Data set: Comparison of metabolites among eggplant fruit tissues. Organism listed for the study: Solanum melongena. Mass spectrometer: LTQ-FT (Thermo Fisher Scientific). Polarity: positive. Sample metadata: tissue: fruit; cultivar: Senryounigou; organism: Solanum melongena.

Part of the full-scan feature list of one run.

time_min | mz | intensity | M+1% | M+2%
12.47 | 405.203 | 5.7e2 | - | -
12.47 | 1103.789 | 3.8e2 | - | -
12.52 | 811.465 | 6.1e2 | - | -
12.52 | 610.270 | 4.4e2 | - | -
12.52 | 1123.600 | 4.4e2 | - | -
12.57 | 551.373 | 2.4e2 | - | -
12.62 | 608.274 | 6.7e2 | - | -
12.67 | 1146.757 | 1.9e3 | - | -
12.67 | 637.226 | 8.9e2 | - | -
12.67 | 294.264 | 6.7e2 | - | -
12.67 | 377.043 | 5.8e2 | - | -
12.72 | 391.285 | 3.2e3 | - | -
12.72 | 609.217 | 3.9e2 | - | -
12.72 | 304.648 | 3.2e2 | - | -
12.77 | 1119.777 | 7.1e2 | - | -
12.77 | 470.358 | 6.6e2 | - | -
12.77 | 1124.703 | 5.8e2 | - | -
12.77 | 379.045 | 4.5e2 | - | -
12.77 | 391.264 | 4.4e2 | - | -
12.77 | 1146.847 | 3.2e2 | - | -
12.82 | 376.019 | 1.2e3 | - | -
12.82 | 198.185 | 6.2e2 | - | -
12.82 | 1102.829 | 5.1e2 | - | -
12.87 | 236.184 | 1.0e3 | - | -
12.87 | 286.095 | 8.0e2 | - | -
12.87 | 391.291 | 7.2e2 | - | -
12.87 | 286.086 | 6.6e2 | - | -
12.92 | 266.232 | 6.9e2 | - | -
12.92 | 382.029 | 5.3e2 | - | -
12.92 | 405.448 | 5.1e2 | - | -
12.92 | 551.833 | 4.1e2 | - | -
12.92 | 810.306 | 4.1e2 | - | -
12.92 | 266.227 | 3.5e2 | - | -
12.97 | 540.947 | 2.0e3 | - | -
12.97 | 378.028 | 1.4e3 | - | -
12.97 | 249.206 | 9.9e2 | - | -
12.97 | 810.850 | 8.5e2 | - | -
12.97 | 550.829 | 5.3e2 | - | -
13.01 | 810.394 | 1.1e3 | - | -
13.01 | 198.185 | 7.7e2 | - | -
13.01 | 1140.563 | 4.5e2 | - | -
13.06 | 198.186 | 4.7e2 | - | -
13.11 | 1148.764 | 6.8e2 | - | -
13.11 | 540.592 | 3.8e2 | - | -
13.16 | 286.092 | 2.4e3 | - | -
13.16 | 540.612 | 2.0e3 | - | -
13.16 | 1119.556 | 4.2e2 | - | -
13.16 | 625.262 | 4.1e2 | - | -
13.21 | 568.138 | 1.0e3 | - | -
13.21 | 1132.742 | 5.4e2 | - | -
13.26 | 1118.774 | 1.3e3 | 61 | -
13.26 | 376.019 | 1.2e3 | - | -
13.26 | 392.288 | 8.8e2 | - | -
13.26 | 304.648 | 3.7e2 | - | -
13.31 | 551.352 | 2.6e3 | - | -
13.31 | 551.330 | 4.6e2 | - | -
13.36 | 324.207 | 1.0e3 | - | -
13.36 | 1119.693 | 9.4e2 | - | -
13.46 | 1120.732 | 1.9e3 | - | -
13.46 | 1101.823 | 7.2e2 | - | -
13.50 | 379.039 | 1.8e3 | 40 | -
13.50 | 376.019 | 1.1e3 | - | -
13.50 | 1103.753 | 6.0e2 | - | -
13.50 | 1140.748 | 5.8e2 | - | -
13.55 | 1123.597 | 4.5e2 | - | -
13.55 | 1118.594 | 4.1e2 | - | -
13.55 | 811.352 | 4.1e2 | - | -
13.60 | 377.043 | 6.1e2 | - | -
13.60 | 380.027 | 5.4e2 | - | -
13.60 | 540.920 | 3.4e2 | - | -
13.64 | 1146.719 | 4.0e2 | - | -
13.69 | 378.016 | 1.2e3 | - | -
13.69 | 376.032 | 9.7e2 | - | -
13.69 | 166.086 | 9.0e2 | - | -
13.74 | 251.139 | 1.5e3 | - | -
13.74 | 198.185 | 7.2e2 | - | -
13.74 | 1142.661 | 6.3e2 | - | -
13.78 | 391.274 | 7.4e2 | - | -
13.83 | 376.019 | 1.2e3 | - | -
13.83 | 608.274 | 5.6e2 | - | -
13.83 | 389.164 | 4.4e2 | - | -
13.87 | 389.159 | 1.8e3 | - | -
13.87 | 166.086 | 1.2e3 | - | -
13.92 | 166.083 | 6.2e2 | - | -
13.96 | 166.086 | 2.7e3 | - | -
13.96 | 603.219 | 2.7e3 | 47 | -
13.96 | 207.112 | 1.6e3 | - | -
13.96 | 436.342 | 5.9e2 | - | -
14.01 | 556.364 | 2.5e3 | - | -
14.01 | 414.286 | 1.2e3 | - | -
14.01 | 1494.506 | 9.2e2 | - | -
14.05 | 1266.780 | 2.1e3 | - | -
14.05 | 166.085 | 1.0e3 | - | -
14.05 | 1118.552 | 7.9e2 | - | -
14.05 | 392.287 | 7.4e2 | - | -
14.05 | 810.995 | 5.1e2 | - | -
14.05 | 1102.580 | 4.8e2 | - | -
14.10 | 723.177 | 2.6e3 | - | -
14.10 | 1119.640 | 8.3e2 | - | -
14.10 | 610.299 | 7.9e2 | - | -
14.10 | 378.050 | 7.1e2 | - | -
14.10 | 1103.787 | 5.5e2 | - | -
14.10 | 391.268 | 4.9e2 | - | -
14.15 | 705.167 | 2.5e3 | - | -
14.15 | 758.215 | 1.4e3 | - | -
14.15 | 376.019 | 1.3e3 | - | -
14.15 | 810.394 | 1.0e3 | - | -
14.15 | 641.272 | 6.8e2 | - | -
14.15 | 382.029 | 5.5e2 | - | -
14.20 | 188.017 | 5.5e2 | - | -
14.24 | 376.024 | 1.1e3 | - | -
14.24 | 625.291 | 5.4e2 | - | -
14.24 | 550.829 | 4.9e2 | - | -
14.24 | 811.385 | 4.7e2 | - | -
14.29 | 378.016 | 1.3e3 | - | -
14.29 | 1119.694 | 8.7e2 | - | -
14.38 | 1101.821 | 6.1e2 | - | -
14.43 | 645.314 | 1.8e3 | 64 | -
14.43 | 405.197 | 7.3e2 | - | -
14.47 | 236.185 | 1.1e3 | - | -
14.47 | 1118.640 | 8.2e2 | - | -
14.47 | 612.209 | 6.4e2 | - | -
14.47 | 405.202 | 6.1e2 | - | -
14.51 | 503.286 | 1.7e3 | - | -
14.55 | 294.264 | 8.7e2 | - | -
14.55 | 405.448 | 6.8e2 | - | -
14.59 | 810.987 | 5.2e2 | - | -
14.63 | 810.394 | 1.1e3 | - | -
14.67 | 641.416 | 3.1e3 | - | -
14.67 | 1351.828 | 2.9e3 | 108 | -
14.67 | 1139.701 | 1.4e3 | - | -
14.67 | 125.567 | 8.5e2 | - | -
14.67 | 610.311 | 5.5e2 | - | -
14.71 | 251.147 | 1.8e3 | - | -
14.71 | 251.128 | 1.8e3 | - | -
14.71 | 1123.700 | 1.3e3 | - | -
14.71 | 391.293 | 6.0e2 | - | -
14.75 | 1118.773 | 9.2e2 | - | -
14.75 | 810.851 | 8.7e2 | - | -
14.75 | 380.027 | 5.9e2 | - | -
14.75 | 391.274 | 4.1e2 | - | -
14.83 | 249.206 | 1.4e3 | - | -
14.83 | 811.396 | 6.0e2 | - | -
14.88 | 235.177 | 1.3e3 | - | -
14.92 | 266.232 | 1.0e3 | - | -
14.92 | 811.376 | 8.5e2 | - | -
15.01 | 380.042 | 7.7e2 | - | -
15.01 | 610.234 | 6.1e2 | - | -
15.01 | 392.286 | 4.9e2 | - | -
15.06 | 235.139 | 2.0e3 | - | -
15.06 | 540.613 | 1.9e3 | - | -
15.06 | 376.019 | 1.4e3 | - | -
15.06 | 235.136 | 1.3e3 | - | -
15.06 | 1139.742 | 6.8e2 | - | -
15.06 | 391.276 | 6.7e2 | - | -
15.10 | 235.148 | 2.3e3 | - | -
15.10 | 810.484 | 6.9e2 | 87 | -
15.14 | 188.017 | 7.5e2 | - | -
15.14 | 625.249 | 5.1e2 | - | -
15.18 | 625.292 | 5.3e2 | - | -
15.23 | 1140.566 | 4.9e2 | - | -
15.28 | 249.206 | 1.3e3 | - | -
15.28 | 198.185 | 1.1e3 | - | -
15.28 | 1119.820 | 7.2e2 | - | -
15.32 | 391.264 | 4.9e2 | - | -
15.37 | 1104.708 | 8.0e2 | - | -
15.37 | 304.648 | 5.8e2 | - | -
15.42 | 391.285 | 2.8e3 | - | -
15.42 | 540.947 | 2.1e3 | - | -
15.42 | 376.032 | 1.1e3 | - | -
15.42 | 324.207 | 1.1e3 | - | -
15.42 | 611.289 | 6.8e2 | - | -
15.47 | 304.641 | 9.3e2 | - | -
15.47 | 541.282 | 7.8e2 | - | -
15.51 | 564.192 | 1.1e3 | - | -
15.51 | 610.300 | 6.3e2 | - | -
15.51 | 551.338 | 4.2e2 | - | -
15.56 | 377.041 | 1.1e3 | - | -
15.56 | 724.210 | 1.0e3 | - | -
15.56 | 1102.537 | 6.5e2 | - | -
15.61 | 330.078 | 1.5e3 | - | -
15.61 | 1146.756 | 1.2e3 | - | -
15.61 | 378.016 | 1.2e3 | - | -
15.61 | 405.197 | 9.4e2 | - | -
15.61 | 1101.825 | 6.2e2 | - | -
15.61 | 607.264 | 6.1e2 | - | -
15.61 | 610.270 | 4.9e2 | - | -
15.65 | 625.249 | 4.4e2 | - | -
15.69 | 1118.777 | 1.5e3 | - | -
15.69 | 378.029 | 8.4e2 | - | -
15.69 | 1118.633 | 7.7e2 | - | -
15.74 | 355.102 | 3.2e3 | - | -
15.74 | 609.267 | 1.9e3 | - | -
15.74 | 294.264 | 1.1e3 | - | -
15.74 | 444.129 | 5.0e2 | - | -
15.78 | 811.465 | 6.8e2 | - | -
15.87 | 1101.577 | 1.1e3 | - | -
15.87 | 1119.690 | 1.0e3 | - | -
15.87 | 380.022 | 8.9e2 | - | -
15.87 | 304.639 | 8.6e2 | - | -
